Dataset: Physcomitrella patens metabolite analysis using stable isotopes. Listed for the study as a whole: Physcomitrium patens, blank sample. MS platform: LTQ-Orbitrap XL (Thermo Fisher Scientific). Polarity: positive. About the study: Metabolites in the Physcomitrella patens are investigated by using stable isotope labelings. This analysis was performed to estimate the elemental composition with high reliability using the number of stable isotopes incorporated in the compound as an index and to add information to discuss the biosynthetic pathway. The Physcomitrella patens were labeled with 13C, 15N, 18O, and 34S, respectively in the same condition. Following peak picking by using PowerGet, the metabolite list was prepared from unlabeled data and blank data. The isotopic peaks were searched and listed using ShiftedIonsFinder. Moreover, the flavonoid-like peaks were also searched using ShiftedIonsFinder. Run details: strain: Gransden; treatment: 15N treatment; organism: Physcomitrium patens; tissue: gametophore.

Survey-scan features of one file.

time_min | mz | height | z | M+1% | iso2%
4.67 | 156.014 | 1.4e6 | - | - | -
4.69 | 151.035 | 1.5e7 | 1 | 12 | 14
4.69 | 110.009 | 6.2e6 | 1 | 12 | -
4.77 | 151.035 | 1.8e7 | 1 | 7 | 14
4.77 | 110.009 | 8.1e6 | 1 | 13 | 13
4.77 | 265.016 | 3.3e6 | 1 | 27 | 29
4.77 | 223.989 | 2.8e6 | 1 | 24 | 26
4.77 | 156.014 | 2.7e6 | 1 | 4 | 14
4.77 | 263.933 | 1.6e6 | 1 | 13 | 68
4.77 | 242.000 | 1.5e6 | 1 | 25 | 26
4.79 | 151.035 | 1.7e7 | 1 | 7 | 14
4.79 | 128.019 | 2.5e6 | 1 | 4 | 16
4.82 | 152.036 | 2.2e6 | 1 | 9 | 6
4.90 | 128.019 | 2.0e6 | - | - | -
4.90 | 149.953 | 1.7e6 | - | - | -
4.93 | 151.035 | 1.1e7 | - | - | -
4.96 | 153.033 | 1.4e6 | - | - | -
5.02 | 149.953 | 1.9e6 | 1 | 3 | 56
5.02 | 190.979 | 1.9e6 | 1 | 6 | 57
5.14 | 151.035 | 1.5e6 | - | - | -
5.17 | 149.107 | 2.2e6 | 1 | 7 | -
5.30 | 212.842 | 2.3e6 | - | - | -
5.33 | 296.804 | 1.1e6 | - | - | -
5.44 | 290.847 | 8.6e6 | 1 | 3 | 30
5.44 | 542.732 | 3.4e6 | 1 | 6 | 47
5.44 | 458.770 | 2.9e6 | 1 | 7 | 41
5.44 | 374.809 | 2.3e6 | - | - | -
5.44 | 626.693 | 1.5e6 | 1 | 7 | 60
5.44 | 710.654 | 1.4e6 | 1 | 16 | 67
5.44 | 794.616 | 1.2e6 | - | - | -
5.47 | 122.925 | 1.0e7 | 1 | 1 | 15
5.47 | 206.886 | 6.6e6 | 1 | 2 | 22
5.50 | 548.697 | 1.3e6 | - | - | -
5.52 | 380.775 | 2.4e6 | - | - | -
5.52 | 464.736 | 1.4e6 | - | - | -
5.55 | 174.896 | 6.6e6 | - | - | -
5.55 | 212.852 | 5.8e6 | - | - | -
5.55 | 296.813 | 3.6e6 | - | - | -
5.55 | 348.785 | 3.3e6 | - | - | -
5.55 | 310.829 | 3.1e6 | - | - | -
5.55 | 432.746 | 2.4e6 | - | - | -
5.55 | 484.718 | 1.9e6 | - | - | -
5.55 | 568.679 | 1.6e6 | - | - | -
5.55 | 446.762 | 1.5e6 | - | - | -
5.55 | 516.708 | 1.4e6 | - | - | -
5.55 | 214.850 | 1.2e6 | - | - | -
5.61 | 122.925 | 8.6e6 | - | - | -
5.61 | 286.784 | 1.2e6 | - | - | -
5.64 | 280.818 | 3.7e6 | - | - | -
5.64 | 282.816 | 2.1e6 | - | - | -
5.64 | 114.893 | 1.7e6 | - | - | -
5.67 | 270.790 | 2.5e6 | - | - | -
5.67 | 272.787 | 2.3e6 | - | - | -
5.67 | 196.857 | 2.1e6 | - | - | -
5.67 | 186.828 | 1.7e6 | - | - | -
5.67 | 191.154 | 1.6e6 | 1 | 10 | -
5.67 | 346.719 | 1.1e6 | - | - | -
5.73 | 173.010 | 4.9e6 | 1 | 5 | 7
5.73 | 210.966 | 3.2e6 | 1 | 5 | 14
5.73 | 179.107 | 1.2e6 | - | - | -
5.73 | 201.114 | 1.2e6 | - | - | -
5.76 | 135.054 | 5.1e6 | 1 | 5 | -
5.76 | 107.047 | 1.7e6 | - | - | -
5.76 | 149.070 | 1.3e6 | - | - | -
5.78 | 133.059 | 1.4e6 | - | - | -
5.78 | 184.073 | 1.2e6 | - | - | -
5.81 | 149.070 | 1.8e7 | 1 | 5 | 1
5.81 | 187.026 | 4.9e6 | - | - | -
5.81 | 131.047 | 2.2e6 | 1 | 6 | -
5.86 | 131.047 | 2.4e6 | 1 | 5 | -
5.89 | 149.070 | 1.9e7 | - | - | -
5.89 | 258.110 | 4.6e6 | 1 | 8 | 8
5.89 | 135.041 | 4.1e6 | - | - | -
5.89 | 259.107 | 3.8e6 | 1 | 9 | -
5.89 | 144.047 | 1.8e6 | - | - | -
5.89 | 296.065 | 1.5e6 | 1 | 9 | 6
5.89 | 297.062 | 1.2e6 | 1 | 8 | 5
5.91 | 121.062 | 1.0e7 | 1 | 5 | 1
5.91 | 565.192 | 1.5e6 | 1 | 23 | 38
5.94 | 133.561 | 5.4e6 | - | - | -
5.94 | 122.071 | 3.9e6 | 1 | 6 | -
5.94 | 265.095 | 3.5e6 | - | - | -
5.94 | 266.109 | 2.4e6 | 1 | 13 | 35
5.94 | 265.116 | 1.6e6 | 1 | 9 | 75
5.94 | 104.107 | 1.5e6 | - | - | -
5.94 | 265.102 | 1.5e6 | 1 | 7 | 22
5.96 | 265.111 | 1.5e8 | 1 | 13 | 4
5.96 | 133.059 | 4.0e7 | 1 | 1 | -
5.96 | 121.062 | 9.6e6 | 1 | 5 | 1
5.96 | 149.057 | 4.1e6 | 1 | 19 | -
5.96 | 122.071 | 3.9e6 | 1 | 6 | -
5.96 | 144.048 | 2.4e6 | - | - | -
5.96 | 105.104 | 1.2e6 | 1 | 6 | -
5.99 | 235.101 | 1.1e7 | - | - | -
5.99 | 134.057 | 1.7e6 | - | - | -
6.07 | 149.057 | 1.8e7 | 1 | 4 | 1
6.07 | 303.050 | 2.7e6 | 1 | 10 | 7
6.07 | 131.047 | 1.6e6 | - | - | -
6.09 | 265.095 | 1.2e7 | 1 | 10 | 1
6.09 | 181.050 | 2.6e6 | - | - | -
